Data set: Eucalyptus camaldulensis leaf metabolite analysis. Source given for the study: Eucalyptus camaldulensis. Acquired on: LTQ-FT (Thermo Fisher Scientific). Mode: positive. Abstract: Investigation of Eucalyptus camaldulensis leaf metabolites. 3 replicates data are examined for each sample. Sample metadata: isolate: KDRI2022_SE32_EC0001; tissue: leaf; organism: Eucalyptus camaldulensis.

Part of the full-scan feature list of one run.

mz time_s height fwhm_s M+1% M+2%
471.221 2119 1.2e5 10 21 -
652.225 2121 3.0e5 13 36 5
481.171 2134 2.2e5 11 24 -
516.208 2134 1.8e5 7 22 -
521.163 2134 1.1e5 11 23 -
624.323 2134 7.9e4 10 - -
498.291 2138 1.0e5 7 50 -
637.214 2138 7.9e4 9 31 -
503.247 2138 7.2e4 7 - -
654.240 2138 7.0e4 9 - -
376.038 2139 2.2e5 40 - -
380.032 2139 6.9e4 10 - -
235.181 2141 8.4e4 9 18 -
515.285 2146 1.2e5 7 29 -
537.268 2148 1.5e5 20 39 -
235.181 2150 1.1e5 25 - -
447.221 2151 4.0e5 7 - -
442.265 2151 3.4e5 9 23 -
871.453 2153 1.4e5 7 - -
866.498 2153 1.3e5 7 - -
572.307 2155 1.3e6 8 34 5
555.281 2155 1.1e6 9 23 6
577.263 2155 1.1e6 9 29 5
572.285 2155 2.3e5 9 24 -
577.240 2155 1.6e5 9 33 -
1126.582 2155 9.9e4 8 - -
996.540 2155 7.2e4 8 - -
532.312 2159 1.1e5 10 - -
555.244 2163 1.3e5 9 - -
577.226 2163 1.1e5 9 - -
497.195 2163 8.7e4 12 - -
497.202 2165 7.7e5 10 - -
514.229 2165 2.6e5 10 32 -
519.184 2165 2.3e5 10 25 -
497.186 2165 1.2e5 10 22 -
624.324 2165 8.2e4 13 - -
629.279 2168 8.2e4 13 29 -
512.250 2170 9.8e4 8 - -
442.265 2172 2.2e5 8 27 -
866.498 2172 1.3e5 8 52 -
871.453 2172 1.2e5 9 42 -
260.600 2172 8.9e4 10 41 -
521.202 2173 2.8e6 7 29 3
522.292 2173 1.6e6 9 21 2
505.265 2173 6.6e5 7 30 -
521.184 2173 5.4e5 7 24 2
487.254 2173 5.1e5 9 23 -
1009.524 2173 2.9e5 7 55 17
1025.461 2173 2.6e5 7 56 17
946.524 2173 2.6e5 6 49 11
378.035 2173 1.8e5 149 17 40
951.480 2173 1.8e5 7 37 -
503.192 2173 1.5e5 7 27 5
1041.399 2173 1.4e5 7 61 -
260.596 2173 1.3e5 6 18 -
329.160 2173 1.2e5 14 14 -
505.247 2173 1.0e5 7 24 -
527.247 2174 1.2e6 9 21 2
1026.551 2174 4.3e5 7 67 23
1031.506 2174 3.7e5 7 55 19
522.273 2174 2.6e5 9 19 -
527.228 2174 1.8e5 9 25 -
311.149 2174 9.7e4 13 - -
553.302 2174 9.2e4 7 28 -
260.601 2174 8.5e4 11 43 -
574.323 2177 9.0e4 8 28 -
557.295 2177 7.1e4 10 - -
562.250 2184 2.0e5 7 36 -
567.205 2184 1.7e5 7 19 -
545.224 2184 1.4e5 9 - -
235.181 2184 1.1e5 20 14 -
539.213 2184 1.1e5 9 - -
376.038 2186 2.3e5 49 21 -
1074.515 2186 1.6e5 6 - -
897.414 2186 1.3e5 7 - -
311.150 2186 9.3e4 14 - -
607.297 2186 7.7e4 23 18 -
530.306 2188 1.9e5 12 26 25
348.174 2188 8.9e4 6 - -
535.262 2188 8.2e4 12 28 27
513.280 2188 7.2e4 12 - -
530.297 2190 2.0e6 13 23 2
841.424 2190 1.6e6 8 47 11
1047.516 2190 9.7e5 12 54 16
1042.561 2190 9.4e5 12 58 20
535.252 2190 8.9e5 13 27 3
657.313 2190 7.0e5 8 41 8
513.270 2190 6.2e5 12 23 -
347.170 2190 4.6e5 12 21 -
329.160 2190 3.7e5 10 16 -
639.302 2190 3.2e5 8 20 -
841.376 2190 3.0e5 8 46 -
1025.534 2190 2.9e5 8 59 25
841.405 2190 2.5e5 8 45 -
530.277 2190 2.5e5 13 6 -
1047.443 2190 1.9e5 10 50 16
1042.488 2190 1.7e5 10 61 13
823.413 2190 1.7e5 10 35 -
621.291 2190 1.7e5 8 42 -
1042.534 2190 1.5e5 10 60 20
